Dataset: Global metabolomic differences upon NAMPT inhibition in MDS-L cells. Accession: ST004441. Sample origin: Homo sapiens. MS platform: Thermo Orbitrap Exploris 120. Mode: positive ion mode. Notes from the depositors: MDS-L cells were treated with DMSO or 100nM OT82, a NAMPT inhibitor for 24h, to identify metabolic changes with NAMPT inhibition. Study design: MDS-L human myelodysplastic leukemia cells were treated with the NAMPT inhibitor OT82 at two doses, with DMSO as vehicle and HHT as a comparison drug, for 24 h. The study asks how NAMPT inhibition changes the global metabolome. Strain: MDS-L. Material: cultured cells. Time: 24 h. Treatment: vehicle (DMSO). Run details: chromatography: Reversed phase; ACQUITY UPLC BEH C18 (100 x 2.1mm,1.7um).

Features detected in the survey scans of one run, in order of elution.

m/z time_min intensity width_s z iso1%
298.082 1.52 2.9e4 42 - -
91.028 1.52 1.3e5 41 - -
82.022 1.52 4.8e4 3 - -
83.039 1.53 4.3e4 5 - -
200.991 1.53 3.6e4 3 - -
146.981 1.53 3.5e4 2 - -
343.212 1.54 3.2e5 67 - -
87.044 1.54 4.6e4 46 - -
113.071 1.54 4.5e4 61 - -
100.112 1.54 4.1e4 57 - -
79.498 1.54 2.9e4 4 - -
131.904 1.56 1.2e5 57 - -
101.012 1.56 8.7e4 6 - -
86.506 1.56 3.3e4 14 - -
113.528 1.57 9.1e4 55 - -
177.477 1.57 5.9e4 6 - -
259.894 1.57 5.3e4 5 - -
272.894 1.57 4.6e4 6 - -
271.402 1.57 4.6e4 6 - -
278.872 1.57 4.4e4 4 - -
252.886 1.57 1.1e5 5 - -
148.958 1.57 9.6e4 5 - -
130.905 1.57 9.5e4 55 - -
301.888 1.57 8.4e4 4 - -
217.003 1.57 8.2e4 14 - -
270.887 1.57 7.8e4 5 - -
270.910 1.57 7.7e4 5 - -
265.886 1.57 7.6e4 5 - -
117.935 1.57 7.6e4 16 - -
109.515 1.57 5.8e4 18 - -
177.975 1.57 5.0e4 8 - -
125.964 1.57 4.3e4 6 - -
181.988 1.57 4.3e4 41 - -
146.982 1.57 4.2e4 4 - -
160.966 1.57 4.2e4 5 - -
260.894 1.57 3.9e4 2 - -
201.972 1.57 3.6e4 29 - -
480.833 1.57 3.6e4 9 - -
145.930 1.57 3.4e4 11 - -
306.892 1.57 3.1e4 22 - -
173.081 1.57 3.0e4 3 - -
200.972 1.58 4.3e5 27 - -
156.966 1.58 4.2e5 9 - -
275.889 1.58 3.8e5 11 - -
223.988 1.58 3.5e5 52 1 9
266.884 1.58 3.2e5 4 - -
255.376 1.58 3.0e5 4 - -
231.916 1.58 1.8e5 8 - -
259.402 1.58 1.6e5 4 - -
137.988 1.58 1.5e5 8 - -
291.378 1.58 1.3e5 3 - -
238.431 1.58 1.1e5 5 - -
96.961 1.58 9.9e4 4 - -
254.378 1.58 8.5e4 5 - -
187.960 1.58 8.5e4 7 1 23
163.940 1.58 7.9e4 6 - -
182.962 1.58 7.4e4 27 - -
226.954 1.58 7.2e4 16 - -
175.977 1.58 6.2e4 5 - -
570.713 1.58 5.2e4 5 - -
172.996 1.58 5.1e4 9 - -
290.379 1.58 4.7e4 5 - -
280.868 1.58 4.5e4 6 - -
73.065 1.58 4.1e4 28 - -
230.918 1.58 4.0e4 4 - -
275.391 1.58 3.7e4 2 - -
258.886 1.58 3.6e4 9 - -
483.796 1.58 3.5e4 4 - -
271.894 1.58 3.5e4 3 - -
294.884 1.58 2.9e4 9 - -
292.376 1.58 4.4e5 4 1 5
236.939 1.58 2.9e5 19 - -
204.967 1.58 2.2e5 22 - -
264.381 1.58 1.1e5 4 - -
227.983 1.58 9.1e4 7 - -
174.977 1.58 9.0e4 6 - -
151.035 1.58 8.5e4 53 - -
246.370 1.58 8.3e4 4 - -
78.999 1.58 7.8e4 18 - -
299.889 1.58 7.4e4 6 1 28
183.988 1.58 7.1e4 49 - -
292.877 1.58 6.8e4 4 2 34
293.855 1.58 5.9e4 7 - -
197.993 1.58 5.1e4 5 - -
169.977 1.58 4.9e4 6 - -
150.458 1.58 4.6e4 3 - -
267.385 1.58 4.4e4 3 - -
163.965 1.58 4.4e4 30 - -
153.959 1.58 4.4e4 6 - -
287.889 1.58 4.0e4 8 - -
154.475 1.58 3.9e4 7 - -
501.807 1.58 3.7e4 5 - -
280.900 1.58 3.3e4 4 - -
325.347 1.58 3.2e4 2 - -
268.407 1.58 3.1e4 2 - -
354.932 1.58 2.9e4 13 - -
273.891 1.59 2.0e5 4 2 24
159.962 1.59 1.4e5 11 - -
317.900 1.59 1.1e5 6 - -
128.951 1.59 7.9e4 8 - -
178.991 1.59 6.6e4 48 - -
129.055 1.59 6.3e4 38 - -
187.957 1.59 5.2e4 6 - -
224.988 1.59 5.1e4 25 - -
285.400 1.59 4.8e4 3 - -
302.886 1.59 4.7e4 3 - -
250.397 1.59 4.6e4 3 - -
282.897 1.59 4.5e4 2 - -
258.404 1.59 4.4e4 4 - -
259.154 1.59 4.3e4 61 - -
105.016 1.59 4.1e4 16 - -
157.964 1.59 3.7e4 6 - -
255.876 1.59 3.6e4 5 - -
241.378 1.59 3.2e4 4 - -
184.947 1.59 3.0e4 5 - -
168.472 1.59 3.0e4 6 - -
263.383 1.59 3.0e4 5 - -
159.958 1.59 2.8e4 6 - -
108.518 1.59 1.3e5 56 - -
261.891 1.59 9.9e4 4 - -
115.039 1.59 9.8e4 60 - -
283.370 1.59 7.1e4 4 - -
135.081 1.59 4.6e4 53 - -
251.888 1.59 3.9e4 6 - -
289.905 1.59 2.9e4 5 - -
250.383 1.60 4.4e4 4 - -
99.056 1.60 3.1e4 30 - -
190.993 1.61 3.2e4 29 - -
128.042 1.63 3.3e4 56 - -
172.097 1.63 2.8e4 56 - -
113.060 1.63 4.3e4 56 - -
301.474 1.64 2.8e4 4 - -
91.028 1.64 1.0e5 11 - -
101.012 1.65 6.5e4 3 - -
129.055 1.65 5.9e4 2 - -
150.457 1.65 3.2e4 5 - -
103.039 1.66 1.4e5 51 - -
112.039 1.66 3.4e4 53 - -
101.012 1.69 6.5e4 1 - -
120.027 1.69 2.9e4 8 - -
464.082 1.69 3.8e4 2 - -
194.118 1.70 4.4e5 2 - -
217.105 1.70 2.6e5 2 1 9
112.520 1.70 6.5e4 1 - -
812.146 1.70 5.7e4 1 - -
97.065 1.70 2.9e4 4 - -
127.039 1.71 4.4e5 67 - -
200.991 1.71 2.8e4 4 - -
247.167 1.71 4.3e5 1 1 10
361.222 1.71 1.7e5 67 - -
242.100 1.71 1.3e5 2 - -
117.055 1.71 7.9e4 55 - -
129.055 1.71 5.6e4 7 - -
173.078 1.72 2.3e5 2 - -
151.097 1.72 3.9e4 2 - -
178.123 1.72 7.2e4 1 - -
208.133 1.72 5.2e4 1 - -
243.183 1.73 7.2e4 1 - -
133.975 1.73 5.8e4 50 - -
150.458 1.73 3.9e4 4 - -
172.996 1.73 3.0e4 5 - -
256.850 1.73 7.2e4 1 - -
230.140 1.73 5.3e4 1 - -
271.227 1.73 5.1e4 56 - -
302.196 1.74 8.5e4 1 - -
184.058 1.74 6.0e4 4 - -
621.319 1.74 4.2e5 1 - -
830.589 1.74 4.2e5 1 3 137
709.649 1.74 3.8e5 1 - -
712.650 1.74 3.5e5 1 - -
621.194 1.74 3.4e5 1 - -
623.444 1.74 3.3e5 2 - -
827.756 1.74 2.8e5 1 - -
621.570 1.74 2.7e5 1 - -
195.123 1.74 2.3e5 1 - -
623.569 1.74 1.7e5 1 - -
830.421 1.74 1.6e5 1 - -
712.793 1.74 1.5e5 1 - -
267.785 1.74 9.6e4 1 - -
192.138 1.74 8.5e4 1 - -
166.086 1.74 8.4e4 2 - -
263.935 1.74 8.4e4 1 - -
623.068 1.74 8.1e4 1 - -
210.112 1.74 5.7e4 1 - -
623.820 1.74 5.6e4 1 - -
217.105 1.75 4.3e5 1 - -
831.090 1.75 4.0e5 1 - -
232.154 1.75 3.7e5 1 1 15
706.083 1.75 2.8e5 1 - -
623.318 1.75 2.4e5 1 - -
623.193 1.75 2.1e5 1 - -
711.933 1.75 1.9e5 1 - -
705.940 1.75 1.9e5 1 - -
708.225 1.75 1.8e5 1 - -
708.511 1.75 1.7e5 1 - -
826.262 1.75 1.7e5 1 - -
831.424 1.75 1.4e5 1 - -
823.929 1.75 1.4e5 1 - -
112.520 1.75 1.1e5 3 - -
324.621 1.75 6.2e4 1 - -
317.882 1.75 5.3e4 1 - -
157.084 1.75 3.7e5 4 - -
708.369 1.75 1.7e5 1 - -
119.528 1.75 1.4e5 54 - -
708.654 1.75 1.0e5 1 - -
826.763 1.75 6.5e4 1 - -
826.095 1.75 6.2e4 1 - -
183.988 1.75 4.1e4 2 - -
256.175 1.75 2.6e5 1 - -
290.591 1.75 1.7e5 2 - -
363.238 1.75 1.2e5 1 - -
314.092 1.75 1.2e5 1 - -
284.207 1.75 1.1e5 1 - -
347.427 1.75 1.1e5 1 - -
146.118 1.75 9.9e4 1 - -
347.628 1.75 7.9e4 1 - -
619.948 1.75 7.3e4 1 - -
290.992 1.75 4.7e4 1 - -
294.861 1.76 4.2e5 1 3 54
292.192 1.76 2.8e5 1 - -
156.991 1.76 2.3e5 6 - -
292.443 1.76 1.8e5 1 - -
176.074 1.76 1.6e5 2 - -
362.987 1.76 1.5e5 1 - -
275.110 1.76 1.3e5 1 - -
389.255 1.76 8.9e4 2 - -
157.989 1.76 8.7e4 4 - -
187.094 1.76 6.5e4 2 - -
404.063 1.76 4.7e4 1 - -
115.964 1.76 3.3e5 6 - -
347.226 1.76 1.4e5 1 - -
117.960 1.76 1.3e5 8 - -
330.163 1.76 8.6e4 63 - -
139.988 1.76 8.0e4 5 - -
170.469 1.76 7.8e4 5 - -
273.097 1.76 7.3e4 65 - -
147.031 1.76 6.6e4 5 - -
169.086 1.76 4.9e4 2 - -
231.120 1.77 1.1e5 2 - -
313.397 1.77 9.5e4 1 - -
80.050 1.77 9.3e4 8 - -
391.495 1.77 8.5e4 1 - -
328.203 1.77 8.4e4 1 - -
441.189 1.77 4.9e4 12 - -
185.081 1.77 4.7e4 9 - -
152.995 1.77 4.1e4 5 - -
173.030 1.77 4.1e4 15 - -
94.546 1.77 3.2e4 5 - -
342.875 1.77 1.2e5 1 - -
115.076 1.77 1.1e5 6 - -
158.986 1.77 9.7e4 5 - -
114.074 1.77 9.7e4 46 - -
83.060 1.77 6.4e4 2 - -
140.068 1.77 6.2e4 4 - -
169.085 1.77 5.4e4 9 - -
116.524 1.77 4.0e4 10 - -
149.023 1.77 3.6e4 1 - -
99.081 1.78 2.4e5 2 - -
201.110 1.78 1.5e5 1 - -
225.110 1.78 1.3e5 2 - -
180.102 1.78 1.1e5 1 - -
114.091 1.78 7.1e4 4 - -
171.099 1.78 5.8e4 2 - -
187.096 1.78 5.7e4 2 - -
246.170 1.78 4.8e5 1 - -
249.157 1.78 4.3e5 1 - -
316.212 1.78 3.4e5 1 1 16
349.183 1.78 2.2e5 1 - -
227.089 1.78 1.9e5 1 - -
327.201 1.78 1.6e5 1 - -
183.099 1.78 7.1e4 1 - -
135.102 1.78 5.9e4 2 - -
388.254 1.79 4.7e5 1 - -
659.749 1.79 4.1e5 1 - -
659.594 1.79 3.9e5 1 - -
952.521 1.79 3.7e5 1 - -
779.884 1.79 3.6e5 1 - -
714.978 1.79 3.3e5 1 - -
857.170 1.79 3.3e5 1 2 109
845.083 1.79 3.1e5 1 - -
952.745 1.79 2.9e5 1 - -
952.300 1.79 2.5e5 1 3 171
393.210 1.79 2.0e5 1 - -
712.152 1.79 1.8e5 1 - -
910.089 1.79 1.7e5 1 - -
748.391 1.79 1.3e5 1 - -
371.228 1.79 9.8e4 1 - -
211.094 1.79 5.7e4 2 - -
857.370 1.79 5.0e5 1 - -
659.826 1.79 3.9e5 2 - -
432.280 1.79 3.3e5 1 - -
845.227 1.79 3.1e5 2 - -
659.903 1.79 3.1e5 1 - -
845.298 1.79 2.6e5 1 1 42
714.394 1.79 2.5e5 1 - -
857.771 1.79 2.2e5 1 - -
910.166 1.79 2.1e5 1 - -
933.061 1.80 3.5e5 1 - -
932.942 1.80 3.4e5 1 - -
933.002 1.80 3.3e5 1 - -
933.118 1.80 2.9e5 1 - -
933.179 1.80 2.3e5 1 - -
739.763 1.80 2.1e5 2 - -
932.824 1.80 1.7e5 1 - -
659.517 1.80 1.4e5 1 - -
933.237 1.80 2.4e5 1 - -
881.280 1.80 1.7e5 1 - -
757.355 1.81 4.6e5 1 - -
757.303 1.81 4.6e5 1 - -
362.241 1.82 5.0e5 1 - -
283.717 1.82 4.1e5 1 - -
797.162 1.82 3.8e5 1 - -
893.525 1.82 2.1e5 2 - -
193.143 1.82 4.5e5 1 - -
757.403 1.82 4.3e5 2 - -
588.410 1.82 4.0e5 1 - -
566.428 1.82 3.2e5 2 - -
114.092 1.82 3.2e5 1 - -
893.830 1.82 2.1e5 2 - -
688.640 1.82 2.1e5 2 - -
967.816 1.82 2.0e5 2 - -
110.522 1.83 3.8e5 2 - -
841.110 1.83 3.7e5 2 - -
784.897 1.83 3.3e5 2 - -
127.039 1.83 2.9e5 7 - -
145.050 1.83 2.8e5 5 - -
893.678 1.83 2.3e5 2 - -
199.988 1.83 2.3e5 4 - -
797.109 1.83 2.0e5 2 - -
113.096 1.84 2.6e5 2 - -
255.120 1.84 5.1e5 2 - -
111.117 1.84 4.6e5 1 - -
343.212 1.84 3.7e5 14 - -
100.076 1.84 3.6e5 14 - -
118.086 1.84 2.9e5 14 - -
285.131 1.84 1.7e5 4 - -
112.519 1.84 3.0e5 3 - -
73.065 1.84 2.1e5 2 - -
84.044 1.84 1.4e5 5 - -
283.115 1.84 1.2e5 2 - -
223.130 1.85 1.5e5 1 - -
325.126 1.85 1.4e5 3 - -
68.994 1.85 1.4e5 14 - -
144.066 1.85 1.1e5 10 - -
176.972 1.85 1.1e5 4 - -
240.181 1.85 3.3e5 1 - -
245.136 1.85 1.5e5 2 - -
297.131 1.85 1.1e5 3 - -
405.239 1.85 9.2e4 14 - -
119.086 1.86 3.5e5 11 - -
89.008 1.86 2.5e5 16 - -
271.115 1.86 1.6e5 4 - -
172.133 1.86 4.8e5 2 - -
94.045 1.86 3.5e5 6 - -
321.131 1.86 2.9e5 2 - -
355.064 1.86 1.6e5 2 - -
209.115 1.86 1.6e5 2 - -
73.532 1.86 9.5e4 4 - -
721.242 1.86 8.3e4 2 - -
309.127 1.87 4.6e5 2 - -
117.960 1.87 3.8e5 10 - -
441.246 1.87 1.0e5 3 - -
893.854 1.87 9.3e4 2 - -
172.977 1.87 8.6e4 9 - -
179.107 1.87 7.8e4 9 - -
109.515 1.87 7.1e4 8 - -
101.509 1.87 2.2e5 9 - -
108.518 1.87 1.9e5 9 - -
496.340 1.87 1.7e5 5 - -
491.288 1.87 1.6e5 1 - -
200.972 1.87 1.4e5 14 - -
178.991 1.87 1.0e5 10 - -
260.149 1.87 1.0e5 2 - -
78.999 1.87 9.9e4 7 - -
175.090 1.87 8.6e4 3 - -
265.105 1.88 2.5e5 4 - -
88.509 1.88 2.4e5 15 - -
122.547 1.88 9.0e4 4 - -
303.058 1.88 8.6e4 5 - -
195.102 1.88 8.1e4 5 - -
116.962 1.88 7.3e4 6 - -
165.091 1.88 6.8e4 6 - -
288.181 1.88 6.4e4 5 - -
137.133 1.88 4.7e5 2 - -
159.969 1.88 2.1e5 13 - -
311.146 1.88 1.4e5 5 - -
98.984 1.88 1.2e5 6 - -
101.012 1.88 1.1e5 3 - -
184.485 1.88 9.4e4 9 - -
225.112 1.88 9.3e4 5 - -
145.122 1.89 3.0e5 2 - -
231.159 1.89 1.1e5 1 - -
91.006 1.89 1.0e5 8 - -
161.970 1.89 7.5e4 9 - -
259.154 1.89 6.6e4 6 - -
409.184 1.89 6.2e4 9 - -
329.160 1.89 4.7e5 14 1 18
131.974 1.89 3.5e5 12 - -
325.162 1.89 1.1e5 9 - -
143.034 1.89 8.0e4 7 - -
